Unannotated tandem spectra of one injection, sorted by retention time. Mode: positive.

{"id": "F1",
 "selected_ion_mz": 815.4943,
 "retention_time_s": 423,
 "msms": [[421.248,10],[420.245,48],[419.252,39],[418.249,100]]}

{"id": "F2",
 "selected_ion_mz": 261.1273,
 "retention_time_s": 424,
 "msms": [[261.131,100],[259.284,25],[258.304,7],[258.274,7],[249.897,5],[247.020,5],[238.948,5],[213.001,5],[163.075,5],[132.878,6]]}

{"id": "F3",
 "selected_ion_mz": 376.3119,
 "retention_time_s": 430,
 "msms": [[355.133,87],[315.311,75],[299.157,69],[291.904,70],[230.136,84],[229.138,74],[186.132,77],[177.160,100],[156.985,69],[156.133,77]]}

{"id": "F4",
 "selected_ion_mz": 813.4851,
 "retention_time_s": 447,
 "msms": [[813.496,100],[711.385,12],[638.315,26],[637.314,37],[525.228,17],[455.199,11],[429.203,18],[394.001,12],[309.212,11],[158.962,16]]}

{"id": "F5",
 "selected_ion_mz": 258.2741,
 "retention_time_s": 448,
 "msms": [[256.264,100],[239.070,47],[207.185,53],[200.866,47],[189.082,72],[184.144,65],[181.155,46],[170.051,48],[105.068,50],[101.000,48]]}

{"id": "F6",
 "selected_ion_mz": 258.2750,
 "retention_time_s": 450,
 "msms": [[258.279,100],[256.267,12],[219.940,6],[207.169,6],[197.162,7],[192.849,6],[181.979,7],[143.817,7],[123.113,6],[111.118,6]]}

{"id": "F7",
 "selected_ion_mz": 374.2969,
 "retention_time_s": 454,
 "msms": [[372.203,56],[371.700,59],[358.844,55],[335.149,100],[295.231,52],[246.857,52],[226.950,74],[217.116,54],[182.024,70],[164.981,58]]}

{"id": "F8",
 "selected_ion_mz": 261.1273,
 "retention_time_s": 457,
 "msms": [[261.131,100],[259.281,12],[259.140,9],[259.115,9],[259.084,5],[258.276,18],[232.968,4],[218.933,4],[212.029,4],[141.126,4]]}

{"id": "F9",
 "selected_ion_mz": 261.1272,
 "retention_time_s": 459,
 "msms": [[261.130,100],[259.282,13],[258.282,9],[220.898,4],[194.975,4],[190.019,4],[189.054,5],[187.986,4],[183.998,4],[173.990,4]]}

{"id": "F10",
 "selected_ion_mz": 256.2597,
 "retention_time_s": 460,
 "msms": [[216.917,71],[215.080,78],[207.172,70],[203.061,65],[196.144,81],[195.951,68],[189.780,94],[172.167,67],[117.038,70],[97.886,100]]}

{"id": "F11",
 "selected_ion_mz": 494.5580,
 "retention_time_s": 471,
 "msms": [[494.562,100],[486.202,8],[421.004,8],[373.218,8],[370.864,8],[291.230,8],[288.914,10],[283.253,8],[226.950,7],[220.936,8]]}

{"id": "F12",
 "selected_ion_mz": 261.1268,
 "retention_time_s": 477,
 "msms": [[259.283,100],[259.119,48],[259.070,55],[258.286,52],[240.918,49],[198.944,45],[196.091,51],[195.103,42],[187.067,59],[152.983,47]]}

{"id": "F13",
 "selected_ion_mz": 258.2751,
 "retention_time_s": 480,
 "msms": [[256.263,100],[249.981,42],[239.149,44],[235.072,42],[197.971,40],[191.150,43],[187.173,41],[135.121,39],[129.996,53],[103.111,53]]}

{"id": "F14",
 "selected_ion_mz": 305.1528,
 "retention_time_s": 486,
 "msms": [[303.154,61],[303.106,100],[275.175,78],[237.108,53],[185.069,78],[170.960,74],[149.024,71],[113.061,83],[107.901,71],[105.941,64]]}

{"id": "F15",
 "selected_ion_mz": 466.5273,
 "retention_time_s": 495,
 "msms": [[464.286,36],[463.784,100],[463.300,41],[463.266,62],[425.217,39],[265.963,41],[257.112,34],[256.105,37],[210.121,37],[127.146,34]]}

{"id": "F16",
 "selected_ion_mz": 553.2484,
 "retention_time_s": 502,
 "msms": [[553.254,100],[551.355,11],[550.333,3],[499.438,2],[426.226,2],[397.810,2],[339.283,3],[288.930,2],[188.105,2],[179.120,2]]}

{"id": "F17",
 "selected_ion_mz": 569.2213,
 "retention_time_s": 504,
 "msms": [[569.230,100],[567.369,11],[511.255,7],[403.020,7],[372.154,7],[362.919,14],[294.938,17],[265.107,7],[226.952,34],[133.089,7]]}

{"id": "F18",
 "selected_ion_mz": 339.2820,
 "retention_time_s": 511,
 "msms": [[339.287,100],[337.167,9],[315.180,7],[304.905,5],[298.981,5],[296.327,5],[235.145,5],[155.177,5],[115.006,5],[105.066,5]]}

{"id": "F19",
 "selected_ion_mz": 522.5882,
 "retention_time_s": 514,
 "msms": [[520.726,47],[520.572,100],[461.312,54],[434.928,54],[387.290,51],[311.259,57],[291.244,64],[282.269,58],[270.317,89],[158.958,48]]}

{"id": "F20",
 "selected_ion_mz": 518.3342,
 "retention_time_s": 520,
 "msms": [[518.339,100],[516.384,26],[516.352,27],[515.386,79],[503.303,30],[485.807,21],[485.774,20],[467.020,19],[226.955,19],[210.120,24]]}

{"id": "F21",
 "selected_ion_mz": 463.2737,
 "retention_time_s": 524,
 "msms": [[394.973,87],[389.207,77],[384.408,71],[377.238,100],[375.215,68],[337.156,74],[303.187,94],[303.100,82],[295.190,71],[287.141,71]]}

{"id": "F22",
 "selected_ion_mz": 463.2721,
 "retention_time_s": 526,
 "msms": [[463.279,100],[461.260,46],[393.215,42],[386.819,45],[351.861,54],[280.059,43],[267.113,42],[233.134,48],[195.102,43],[167.913,50]]}

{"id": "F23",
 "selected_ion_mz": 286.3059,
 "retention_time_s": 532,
 "msms": [[284.296,100],[268.300,54],[258.999,29],[247.039,20],[244.228,21],[243.231,20],[236.092,26],[230.862,22],[226.180,19],[196.066,22]]}

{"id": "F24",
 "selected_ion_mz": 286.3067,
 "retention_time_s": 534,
 "msms": [[286.311,100],[284.296,88],[268.297,4]]}

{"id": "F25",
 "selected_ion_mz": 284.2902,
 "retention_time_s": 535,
 "msms": [[282.326,69],[268.305,78],[236.787,72],[229.219,64],[220.954,63],[189.144,79],[137.095,67],[108.972,72],[102.088,100],[97.102,63]]}

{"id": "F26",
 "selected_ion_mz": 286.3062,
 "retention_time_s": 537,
 "msms": [[284.295,100],[268.305,4],[248.172,4],[229.828,4],[220.938,6],[203.098,4],[154.086,4],[152.944,4],[148.963,4],[124.141,4]]}

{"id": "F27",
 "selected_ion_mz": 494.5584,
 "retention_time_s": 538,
 "msms": [[479.377,84],[453.787,67],[424.898,100],[288.922,98],[270.314,64],[242.289,73],[225.065,64],[196.211,72],[192.148,72],[180.081,70]]}

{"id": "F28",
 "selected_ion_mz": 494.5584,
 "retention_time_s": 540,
 "msms": [[494.565,100],[492.291,6],[440.304,5],[383.407,6],[368.245,5],[362.932,6],[356.902,5],[266.880,6],[226.952,6],[158.961,6]]}

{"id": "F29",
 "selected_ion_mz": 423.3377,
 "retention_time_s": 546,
 "msms": [[419.285,23],[390.343,23],[389.282,21],[369.161,21],[362.932,29],[320.862,23],[319.096,29],[307.186,25],[288.923,29],[226.952,100]]}

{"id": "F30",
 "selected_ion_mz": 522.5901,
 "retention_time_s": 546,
 "msms": [[522.597,100],[520.572,3],[474.833,3],[453.748,4],[407.391,4],[405.850,5],[383.921,4],[243.119,4],[230.867,4],[227.079,3]]}

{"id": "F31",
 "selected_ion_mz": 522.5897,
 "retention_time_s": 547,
 "msms": [[522.597,100],[520.584,7],[520.286,5],[519.305,3],[455.274,3],[394.222,3],[308.890,3],[266.187,3],[227.205,3],[221.135,3]]}

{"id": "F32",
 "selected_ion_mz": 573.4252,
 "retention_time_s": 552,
 "msms": [[573.433,100],[571.371,15],[571.314,11],[570.419,10],[570.318,14],[554.009,8],[531.509,7],[352.894,7],[346.785,7],[320.706,7]]}

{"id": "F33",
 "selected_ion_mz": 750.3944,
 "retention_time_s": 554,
 "msms": [[747.468,10],[712.379,19],[711.376,61],[710.473,12],[710.384,48],[709.381,100],[693.348,12],[683.419,13],[362.925,14],[341.020,10]]}

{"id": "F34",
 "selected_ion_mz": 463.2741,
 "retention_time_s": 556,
 "msms": [[397.069,43],[396.982,51],[393.211,100],[385.239,67],[316.206,46],[314.305,51],[299.205,37],[288.939,62],[232.246,51],[227.121,47]]}

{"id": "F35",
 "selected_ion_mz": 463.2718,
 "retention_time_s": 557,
 "msms": [[461.227,54],[452.790,68],[395.274,65],[395.171,70],[393.199,100],[385.234,84],[381.301,69],[287.145,62],[220.806,62],[194.930,69]]}

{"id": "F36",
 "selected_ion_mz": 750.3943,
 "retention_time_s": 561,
 "msms": [[748.848,10],[747.862,6],[713.373,9],[712.382,15],[711.381,55],[710.387,50],[709.379,100],[694.354,8],[683.449,8],[344.934,6]]}

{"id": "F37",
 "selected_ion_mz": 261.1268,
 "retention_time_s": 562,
 "msms": [[261.129,100],[259.197,8],[259.165,9],[259.119,11],[258.288,7],[236.894,7],[214.106,7],[189.862,6],[137.982,9],[90.073,7]]}

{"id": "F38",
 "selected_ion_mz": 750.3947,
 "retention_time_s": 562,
 "msms": [[713.381,14],[712.434,10],[712.381,33],[711.383,55],[710.379,76],[709.381,100],[693.345,15],[541.814,8],[385.228,13],[226.948,12]]}

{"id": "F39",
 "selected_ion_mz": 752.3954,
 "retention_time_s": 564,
 "msms": [[750.481,10],[749.473,14],[713.373,17],[712.381,24],[711.379,100],[710.381,86],[709.379,92],[695.325,16],[550.493,10],[226.950,20]]}

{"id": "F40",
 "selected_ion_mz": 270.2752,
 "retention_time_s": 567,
 "msms": [[270.278,100],[230.943,8],[229.079,7],[215.138,8],[210.152,7],[207.105,6],[201.080,7],[173.007,6],[128.947,6],[101.048,6]]}

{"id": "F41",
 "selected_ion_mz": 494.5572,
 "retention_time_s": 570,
 "msms": [[491.380,24],[477.308,24],[472.356,26],[457.116,27],[327.214,32],[259.126,32],[257.192,25],[242.282,38],[227.145,28],[226.949,100]]}

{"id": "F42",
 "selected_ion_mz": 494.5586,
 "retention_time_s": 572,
 "msms": [[494.566,100],[471.820,5],[463.265,5],[413.193,6],[411.112,5],[367.100,5],[362.919,8],[242.279,5],[239.151,5],[226.951,17]]}

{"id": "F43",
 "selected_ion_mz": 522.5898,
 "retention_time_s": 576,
 "msms": [[520.584,96],[503.215,55],[454.427,49],[392.123,53],[320.868,52],[305.170,57],[288.924,53],[270.320,100],[226.951,100],[213.071,59]]}

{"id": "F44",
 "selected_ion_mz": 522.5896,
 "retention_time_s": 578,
 "msms": [[522.597,100],[520.831,1],[520.587,2],[520.342,1],[519.336,2],[504.314,1],[388.857,2],[383.220,1],[320.870,2],[274.097,1]]}

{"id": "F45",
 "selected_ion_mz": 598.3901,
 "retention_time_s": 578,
 "msms": [[596.857,40],[596.398,62],[595.915,92],[595.869,41],[595.383,100],[587.902,39],[587.414,44],[334.961,41],[233.132,35],[226.953,95]]}

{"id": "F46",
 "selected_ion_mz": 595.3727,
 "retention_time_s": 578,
 "msms": [[595.381,100],[593.842,11],[593.359,16],[587.896,14],[569.863,12],[560.306,12],[349.180,11],[335.256,11],[333.145,13],[184.890,12]]}

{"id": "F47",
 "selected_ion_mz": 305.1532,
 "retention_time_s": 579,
 "msms": [[305.157,100],[303.106,17],[282.212,4],[261.889,5],[245.109,5],[238.907,5],[212.238,5],[188.127,4],[179.067,4],[90.984,4]]}

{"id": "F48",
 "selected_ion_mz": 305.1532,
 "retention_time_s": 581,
 "msms": [[303.136,100],[303.107,69],[231.076,97],[220.934,83],[166.021,64],[150.031,81],[94.898,60]]}

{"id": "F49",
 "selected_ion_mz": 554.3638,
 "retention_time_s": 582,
 "msms": [[554.372,100],[552.616,8],[552.362,23],[551.904,13],[551.499,10],[551.355,44],[544.387,11],[543.378,12],[391.186,9],[377.209,10]]}

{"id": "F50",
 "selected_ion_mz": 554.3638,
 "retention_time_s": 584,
 "msms": [[554.367,100],[552.645,8],[552.392,16],[552.352,15],[551.897,12],[551.349,38],[544.376,9],[420.881,11],[389.234,7],[272.188,7]]}

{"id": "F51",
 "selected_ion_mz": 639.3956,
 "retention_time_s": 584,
 "msms": [[639.404,100],[636.139,12],[619.620,14],[575.633,12],[569.307,11],[363.917,11],[303.231,11],[243.944,12],[226.947,12],[200.947,11]]}

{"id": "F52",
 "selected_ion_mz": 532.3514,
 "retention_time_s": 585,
 "msms": [[532.356,100],[530.519,20],[530.384,22],[529.872,14],[529.807,17],[529.309,20],[521.361,12],[497.837,11],[466.217,16],[133.084,9]]}

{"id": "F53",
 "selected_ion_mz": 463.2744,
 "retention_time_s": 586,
 "msms": [[424.264,67],[407.200,57],[402.387,57],[393.201,100],[380.795,89],[347.158,64],[329.232,68],[316.218,62],[282.924,71],[247.097,61]]}

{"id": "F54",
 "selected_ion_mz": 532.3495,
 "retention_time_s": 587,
 "msms": [[530.529,100],[530.331,74],[529.812,41],[529.390,43],[529.313,33],[521.362,35],[453.786,39],[395.230,35],[226.951,62],[210.112,26]]}

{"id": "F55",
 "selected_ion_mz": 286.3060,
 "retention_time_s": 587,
 "msms": [[286.310,100],[284.294,15],[247.239,6],[220.928,6],[216.924,7],[181.161,7],[171.142,7],[132.112,7],[121.099,5],[95.084,5]]}

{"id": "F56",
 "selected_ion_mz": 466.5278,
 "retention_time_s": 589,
 "msms": [[466.533,100],[464.280,7],[463.793,7],[448.313,6],[329.242,6],[272.321,6],[271.326,6],[242.287,9],[215.127,8],[158.081,8]]}

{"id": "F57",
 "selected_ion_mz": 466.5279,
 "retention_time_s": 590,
 "msms": [[466.534,100],[464.786,3],[464.302,6],[463.781,4],[463.277,7],[441.495,3],[437.235,2],[400.240,2],[265.963,4],[122.950,2]]}

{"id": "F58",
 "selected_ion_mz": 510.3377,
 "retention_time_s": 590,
 "msms": [[510.345,35],[508.575,100],[508.331,11],[507.337,16],[426.917,9],[376.880,9],[373.220,10],[284.297,8],[276.160,7],[226.944,20]]}

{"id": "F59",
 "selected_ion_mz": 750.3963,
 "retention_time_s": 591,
 "msms": [[750.407,4],[748.847,4],[714.391,4],[713.389,4],[712.379,12],[711.377,61],[710.383,46],[709.380,100],[695.351,4],[693.348,5]]}

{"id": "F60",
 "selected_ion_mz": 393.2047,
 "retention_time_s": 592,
 "msms": [[390.339,82],[356.292,100],[329.269,84],[256.993,91],[235.065,95],[183.892,91],[149.023,68]]}

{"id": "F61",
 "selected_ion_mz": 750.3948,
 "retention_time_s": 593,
 "msms": [[747.524,3],[713.378,6],[712.379,19],[711.378,50],[710.382,47],[709.377,100],[693.342,3],[653.317,3]]}

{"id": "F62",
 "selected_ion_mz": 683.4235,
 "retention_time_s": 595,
 "msms": [[683.433,100],[599.182,9],[594.301,8],[449.416,8],[397.028,8],[307.213,10],[279.280,8],[275.115,10],[252.875,8],[174.883,8]]}

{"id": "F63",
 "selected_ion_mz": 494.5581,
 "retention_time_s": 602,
 "msms": [[494.565,100],[492.546,13],[492.097,6],[491.813,6],[491.544,7],[463.778,13],[356.909,7],[242.285,9],[226.950,21],[166.090,7]]}

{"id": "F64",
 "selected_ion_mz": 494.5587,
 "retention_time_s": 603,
 "msms": [[494.564,100],[427.246,4],[410.166,5],[395.222,5],[343.095,4],[317.317,5],[273.099,5],[242.275,5],[226.951,9],[158.963,4]]}

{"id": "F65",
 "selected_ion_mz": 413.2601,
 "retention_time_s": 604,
 "msms": [[413.264,100],[411.468,25],[410.472,34],[393.242,10],[371.171,9],[301.144,18],[289.077,9],[226.958,10],[161.063,8],[157.104,10]]}

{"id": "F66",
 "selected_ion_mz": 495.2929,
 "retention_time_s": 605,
 "msms": [[495.300,100],[493.548,1],[493.295,1],[492.802,1],[474.324,1],[473.317,1],[362.927,1],[325.919,1],[226.949,4],[158.966,1]]}

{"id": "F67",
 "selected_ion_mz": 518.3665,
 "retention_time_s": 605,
 "msms": [[518.369,65],[474.315,53],[473.317,100],[451.377,60],[417.253,27],[364.920,21],[362.187,23],[361.189,84],[305.132,61],[249.067,96]]}

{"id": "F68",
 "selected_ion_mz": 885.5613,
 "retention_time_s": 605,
 "msms": [[609.262,15],[496.591,14],[496.304,28],[495.568,21],[495.299,100],[494.561,36],[413.262,31],[411.470,20],[410.470,23],[226.949,16]]}

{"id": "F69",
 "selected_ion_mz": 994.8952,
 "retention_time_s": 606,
 "msms": [[587.508,7],[536.452,7],[524.604,11],[523.600,45],[522.594,100],[518.378,10],[362.925,12],[362.203,7],[265.959,7],[226.949,7]]}

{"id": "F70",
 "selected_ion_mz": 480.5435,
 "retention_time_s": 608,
 "msms": [[480.549,100],[478.765,5],[478.451,4],[478.299,4],[445.807,5],[423.342,5],[413.259,4],[385.900,5],[294.301,4],[127.150,4]]}

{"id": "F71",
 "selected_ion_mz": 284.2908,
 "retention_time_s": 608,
 "msms": [[284.293,100],[266.279,4],[261.895,2],[229.215,2],[215.053,2],[201.046,2],[195.199,2],[194.194,2],[152.149,2],[117.948,2]]}

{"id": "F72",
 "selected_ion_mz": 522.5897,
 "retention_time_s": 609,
 "msms": [[522.596,100],[520.693,2],[485.300,2],[439.535,2],[405.989,2],[342.314,2],[270.314,3],[268.314,2],[246.876,2],[184.890,1]]}

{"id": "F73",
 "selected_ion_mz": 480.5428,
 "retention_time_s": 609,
 "msms": [[480.549,100],[446.800,6],[446.737,5],[446.278,6],[441.297,10],[437.401,6],[424.318,5],[295.183,6],[268.817,6],[123.118,6]]}

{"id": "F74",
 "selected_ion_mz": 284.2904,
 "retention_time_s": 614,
 "msms": [[222.870,81],[208.773,78],[187.985,71],[156.143,69],[153.136,100],[152.858,69],[100.966,81],[98.099,85],[93.073,73],[89.011,69]]}

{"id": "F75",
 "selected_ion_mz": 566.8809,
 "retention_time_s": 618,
 "msms": [[565.347,15],[564.602,10],[564.355,10],[433.407,9],[430.916,44],[362.925,65],[294.939,20],[226.952,100],[162.052,10],[158.965,18]]}

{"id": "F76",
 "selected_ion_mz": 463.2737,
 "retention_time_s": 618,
 "msms": [[463.279,100],[461.261,14],[429.686,14],[397.747,17],[393.209,23],[337.161,14],[226.951,36],[210.115,16],[158.961,14],[154.917,19]]}

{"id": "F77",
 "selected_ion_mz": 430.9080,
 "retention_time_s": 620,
 "msms": [[429.318,24],[429.211,18],[429.170,21],[428.285,9],[415.253,14],[320.881,7],[294.927,7],[227.950,12],[226.951,100],[158.965,28]]}

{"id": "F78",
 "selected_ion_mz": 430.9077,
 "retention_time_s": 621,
 "msms": [[430.911,6],[429.373,6],[429.317,17],[429.166,10],[428.285,13],[428.239,11],[415.254,8],[294.937,6],[226.951,100],[158.963,8]]}

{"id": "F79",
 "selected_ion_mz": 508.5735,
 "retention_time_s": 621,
 "msms": [[508.578,100],[506.338,5],[470.345,5],[464.446,4],[333.719,5],[306.896,5],[301.121,5],[271.322,4],[270.320,4],[207.876,7]]}

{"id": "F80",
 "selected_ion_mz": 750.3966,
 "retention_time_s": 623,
 "msms": [[750.406,3],[713.382,3],[712.381,18],[711.380,46],[710.383,38],[709.381,100],[693.354,4]]}

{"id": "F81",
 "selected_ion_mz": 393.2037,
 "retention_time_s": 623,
 "msms": [[362.211,64],[346.799,65],[320.727,84],[282.894,60],[257.067,73],[257.029,60],[254.013,100],[167.030,83],[158.964,83],[149.020,90]]}

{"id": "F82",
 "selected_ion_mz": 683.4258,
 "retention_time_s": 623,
 "msms": [[683.434,100],[681.496,18],[554.750,10],[481.255,11],[480.989,12],[362.935,11],[257.029,10],[231.100,11],[226.947,25],[158.964,11]]}

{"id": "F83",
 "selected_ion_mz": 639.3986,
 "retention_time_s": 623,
 "msms": [[635.457,84],[595.335,83],[584.892,78],[425.220,78],[374.203,71],[306.893,68],[278.289,80],[226.948,100],[183.068,68],[158.968,74]]}

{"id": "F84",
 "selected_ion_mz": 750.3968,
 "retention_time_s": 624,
 "msms": [[712.382,18],[711.381,46],[710.385,39],[709.381,100]]}

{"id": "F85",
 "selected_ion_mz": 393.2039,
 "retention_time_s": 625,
 "msms": [[391.270,51],[391.205,47],[326.948,46],[309.240,45],[279.161,46],[226.948,100],[167.033,45],[158.962,90],[149.026,45],[103.038,63]]}

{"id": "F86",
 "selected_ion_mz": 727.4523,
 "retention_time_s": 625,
 "msms": [[727.460,100],[724.477,16],[686.424,19],[592.823,11],[575.396,10],[524.822,11],[252.876,12],[202.990,9],[184.074,13],[129.993,9]]}

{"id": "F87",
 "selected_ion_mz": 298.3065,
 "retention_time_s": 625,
 "msms": [[298.310,100],[296.169,8],[257.249,7],[243.215,7],[228.966,7],[184.933,7],[184.888,12],[179.093,7],[165.017,7],[145.968,9]]}

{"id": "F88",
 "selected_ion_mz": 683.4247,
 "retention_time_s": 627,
 "msms": [[683.432,100],[681.401,15],[614.352,11],[613.333,14],[551.329,12],[492.896,12],[430.907,10],[343.151,10],[199.098,12],[147.120,11]]}

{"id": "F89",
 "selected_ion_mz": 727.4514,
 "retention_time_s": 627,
 "msms": [[686.435,73],[685.420,100],[641.345,82],[473.100,57],[320.864,61],[252.873,64],[230.961,61],[200.127,68],[174.941,53],[171.010,60]]}

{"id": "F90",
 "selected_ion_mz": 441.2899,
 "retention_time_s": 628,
 "msms": [[441.294,100],[439.278,13],[439.237,11],[438.234,45],[394.783,9],[392.856,9],[303.298,10],[265.966,9],[238.898,9],[158.967,9]]}

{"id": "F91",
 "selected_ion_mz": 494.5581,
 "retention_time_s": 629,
 "msms": [[494.565,100],[492.546,7],[492.401,22],[453.786,7],[451.783,4],[362.927,7],[288.913,5],[270.240,6],[226.949,17],[158.963,6]]}

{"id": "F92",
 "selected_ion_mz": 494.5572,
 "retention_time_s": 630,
 "msms": [[492.541,34],[492.395,100],[492.301,34],[455.328,25],[362.924,32],[271.249,31],[270.246,56],[268.302,44],[226.951,94],[158.963,38]]}

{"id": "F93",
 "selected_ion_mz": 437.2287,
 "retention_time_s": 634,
 "msms": [[437.232,100],[435.248,7],[430.229,7],[410.823,8],[406.711,8],[349.152,7],[255.133,8],[252.871,7],[184.901,9],[109.105,7]]}

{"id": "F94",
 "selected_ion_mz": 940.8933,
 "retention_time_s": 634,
 "msms": [[809.740,10],[702.845,11],[529.811,9],[524.588,10],[523.597,53],[522.721,10],[522.596,100],[430.916,9],[362.932,9],[226.951,25]]}

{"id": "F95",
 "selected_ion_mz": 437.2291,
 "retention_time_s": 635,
 "msms": [[437.234,100],[435.310,8],[321.853,8],[315.147,10],[305.837,8],[254.873,9],[252.880,12],[187.900,8],[184.889,26],[162.014,8]]}

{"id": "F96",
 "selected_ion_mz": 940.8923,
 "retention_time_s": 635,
 "msms": [[838.836,8],[718.893,7],[523.599,26],[522.594,100],[521.584,6],[454.290,6],[362.932,13],[339.232,6],[226.952,21],[158.964,15]]}

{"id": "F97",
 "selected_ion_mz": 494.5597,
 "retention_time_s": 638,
 "msms": [[494.564,100],[492.549,12],[492.301,10],[492.193,7],[491.298,10],[388.148,6],[362.926,8],[288.927,9],[270.955,6],[226.948,11]]}

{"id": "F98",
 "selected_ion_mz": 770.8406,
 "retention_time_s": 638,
 "msms": [[702.865,17],[634.878,34],[498.909,26],[441.299,29],[430.913,16],[362.925,23],[265.965,23],[226.952,100],[204.843,21],[158.962,22]]}

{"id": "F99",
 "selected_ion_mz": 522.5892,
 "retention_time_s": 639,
 "msms": [[520.578,49],[520.291,32],[519.302,41],[442.293,35],[441.298,100],[388.852,46],[320.865,56],[270.317,55],[184.890,39],[108.079,27]]}

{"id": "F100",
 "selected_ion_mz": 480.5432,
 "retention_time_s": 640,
 "msms": [[480.549,100],[443.305,12],[442.301,34],[441.297,64],[373.222,8],[363.330,7],[329.252,8],[305.145,7],[298.317,7],[189.010,7]]}

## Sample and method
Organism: Cyanobacteria
Acquired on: maXis
Preparation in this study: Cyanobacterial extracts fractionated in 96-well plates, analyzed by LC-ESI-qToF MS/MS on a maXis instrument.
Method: LC-ESI-qToF MS/MS, maXis
Study: Cyanobacteria
